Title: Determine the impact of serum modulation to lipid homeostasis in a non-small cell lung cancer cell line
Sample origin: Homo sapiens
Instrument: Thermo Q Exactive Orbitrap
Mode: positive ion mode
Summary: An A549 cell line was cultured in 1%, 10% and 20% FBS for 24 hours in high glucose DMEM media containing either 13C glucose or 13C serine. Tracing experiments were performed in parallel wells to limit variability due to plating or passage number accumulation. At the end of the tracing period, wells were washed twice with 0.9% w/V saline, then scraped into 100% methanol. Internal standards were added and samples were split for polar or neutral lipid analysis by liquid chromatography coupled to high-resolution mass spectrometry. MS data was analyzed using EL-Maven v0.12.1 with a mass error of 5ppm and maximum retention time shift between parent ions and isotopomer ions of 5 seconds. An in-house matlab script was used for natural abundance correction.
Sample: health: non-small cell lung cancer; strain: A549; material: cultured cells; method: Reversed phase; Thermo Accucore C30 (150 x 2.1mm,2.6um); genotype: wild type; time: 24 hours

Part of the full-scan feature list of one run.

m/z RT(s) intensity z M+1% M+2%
813.769 1410 3.0e7 1 56 15
818.724 1410 3.1e6 1 53 15
927.811 1423 1.3e6 1 55 43
924.801 1423 1.9e6 1 66 -
874.785 1426 2.7e6 1 57 28
887.828 1426 2.0e6 1 62 -
901.875 1426 1.2e6 1 56 93
877.795 1427 5.0e6 1 54 38
889.835 1427 2.3e6 1 57 95
893.848 1427 1.5e6 1 49 66
885.821 1427 1.5e6 1 68 -
873.853 1427 3.4e6 1 55 100
859.806 1427 3.2e6 1 73 -
857.799 1428 2.0e6 - - -
851.780 1428 5.0e6 1 53 38
861.813 1428 4.5e6 1 63 108
865.826 1428 4.2e6 1 46 67
848.770 1428 4.1e6 1 57 24
877.866 1428 3.2e6 1 44 69
871.846 1428 2.9e6 1 62 -
858.803 1428 1.8e6 - - -
855.792 1428 1.3e6 1 79 -
869.840 1429 2.6e6 1 60 -
881.879 1429 1.6e6 1 47 71
845.831 1430 2.7e6 1 60 -
843.824 1430 2.3e6 1 60 -
833.791 1430 1.8e6 1 74 -
976.831 1430 1.2e6 1 68 34
847.838 1430 3.0e6 1 52 90
835.798 1430 2.4e6 1 63 106
839.811 1430 2.3e6 1 54 90
822.754 1430 2.0e6 1 59 20
851.851 1431 2.4e6 1 45 75
825.764 1431 1.7e6 1 54 40
855.864 1431 1.4e6 1 52 88
950.816 1433 2.0e6 1 65 33
953.826 1433 1.3e6 1 55 66
796.738 1433 2.5e6 1 48 -
893.833 1445 1.6e7 1 59 15
898.788 1445 1.4e6 1 59 -
841.801 1450 3.2e7 1 57 16
846.756 1450 3.4e6 1 47 -
953.827 1451 1.8e6 1 59 57
950.816 1451 1.7e6 1 64 -
919.848 1451 1.0e7 1 66 17
924.802 1452 1.2e6 1 60 -
867.817 1456 2.3e7 1 60 16
872.772 1456 2.4e6 1 51 -
905.827 1468 1.1e7 1 57 53
902.817 1468 6.8e6 1 58 26
917.866 1468 3.3e6 1 56 95
921.879 1468 2.8e6 1 43 56
915.859 1468 2.5e6 1 68 -
913.852 1468 1.6e6 1 75 -
887.838 1470 7.1e6 1 76 -
885.831 1470 3.9e6 - - -
879.811 1471 1.4e7 1 55 43
891.851 1471 1.2e7 1 56 90
876.801 1471 1.2e7 1 57 30
889.844 1471 1.0e7 1 66 -
895.864 1471 7.2e6 1 49 65
905.897 1471 5.6e6 1 54 83
899.877 1471 4.7e6 1 63 -
886.834 1471 3.5e6 - - -
913.923 1471 1.4e6 1 59 93
568.296 1471 7.2e7 - - -
901.884 1471 5.5e6 1 60 110
909.910 1471 3.4e6 1 42 62
883.824 1471 3.0e6 1 82 -
917.936 1471 1.2e6 1 49 87
856.805 1473 1.4e6 - - -
873.862 1473 5.8e6 1 66 -
875.869 1474 7.4e6 1 55 103
865.836 1474 7.3e6 1 57 89
879.882 1474 6.6e6 1 47 75
863.829 1474 6.4e6 1 65 -
850.785 1474 5.8e6 1 53 20
869.849 1474 5.4e6 1 53 90
853.795 1474 5.3e6 1 56 42
861.822 1474 4.8e6 1 73 -
883.895 1474 3.3e6 1 44 74
859.815 1474 2.5e6 - - -
860.819 1474 2.3e6 - - -
887.908 1474 2.2e6 1 56 96
891.921 1474 1.9e6 1 45 73
857.809 1474 1.5e6 - - -
858.812 1474 1.5e6 - - -
853.867 1477 1.6e6 1 45 89
861.894 1477 1.3e6 1 49 89
849.854 1477 1.6e6 1 56 109
847.847 1477 1.4e6 1 66 -
857.880 1477 1.2e6 1 51 99
824.770 1478 4.5e6 1 58 18
947.880 1492 3.5e6 1 55 15
714.619 1497 1.7e7 1 53 14
369.351 1498 3.7e6 1 31 3
719.573 1498 2.1e6 1 52 15
933.859 1511 1.5e6 1 60 97
930.849 1511 1.2e6 1 64 -
904.833 1516 4.2e6 1 55 30
923.896 1516 2.8e6 1 46 60
907.843 1517 4.9e6 1 57 68
919.883 1517 3.0e6 1 64 109
917.876 1517 2.3e6 1 78 -
931.922 1517 1.4e6 1 64 102
915.869 1517 1.5e6 1 86 -
935.935 1517 1.3e6 1 49 74
927.909 1517 1.2e6 1 61 98
887.847 1520 1.2e6 1 84 -
893.867 1521 3.8e6 1 58 92
878.817 1521 3.3e6 1 52 27
881.827 1521 3.3e6 1 55 57
891.861 1521 2.9e6 1 66 -
905.907 1521 2.9e6 1 58 102
897.881 1521 2.8e6 1 50 70
909.920 1521 2.3e6 1 44 72
901.894 1521 2.1e6 1 65 -
889.854 1521 2.0e6 1 77 -
369.351 1521 1.6e6 1 25 -
690.618 1521 4.4e6 1 48 11
903.901 1521 2.5e6 1 63 -
852.802 1526 2.9e6 1 58 16
716.634 1527 1.4e6 1 48 21
742.650 1535 1.4e6 1 52 62
647.646 1549 2.7e6 1 43 8
640.603 1552 2.0e6 1 45 11
369.351 1555 2.7e6 - - -
666.618 1557 3.6e6 1 47 13
699.678 1558 7.0e6 1 52 10
376.395 1559 2.0e6 1 29 4
725.693 1564 4.0e6 1 49 11
880.833 1575 1.8e6 1 57 15
675.677 1607 3.9e6 1 43 9
376.395 1607 1.8e6 1 25 4
668.634 1610 1.0e7 1 50 17
369.351 1610 6.1e6 1 28 3
1319.233 1610 1.2e6 1 105 63
642.618 1625 1.7e6 1 40 11
338.341 1748 2.9e6 - - -
641.320 1837 1.3e6 - - -
569.299 1837 2.1e7 - - -
514.286 1837 2.3e6 - - -
570.301 1846 4.5e6 - - -
320.170 1847 1.1e7 1 15 -
640.317 1847 4.8e6 - - -
392.191 1956 5.0e6 - - -
261.088 2061 2.4e6 - - -
239.106 2062 9.7e6 - - -
283.069 2069 2.3e6 - - -
255.100 2075 1.4e6 1 8 -
325.125 2081 3.8e6 1 15 1
397.146 2081 1.3e6 - - -
574.254 2085 1.4e6 - - -
573.251 2091 5.5e6 - - -
589.225 2091 1.6e6 1 25 -
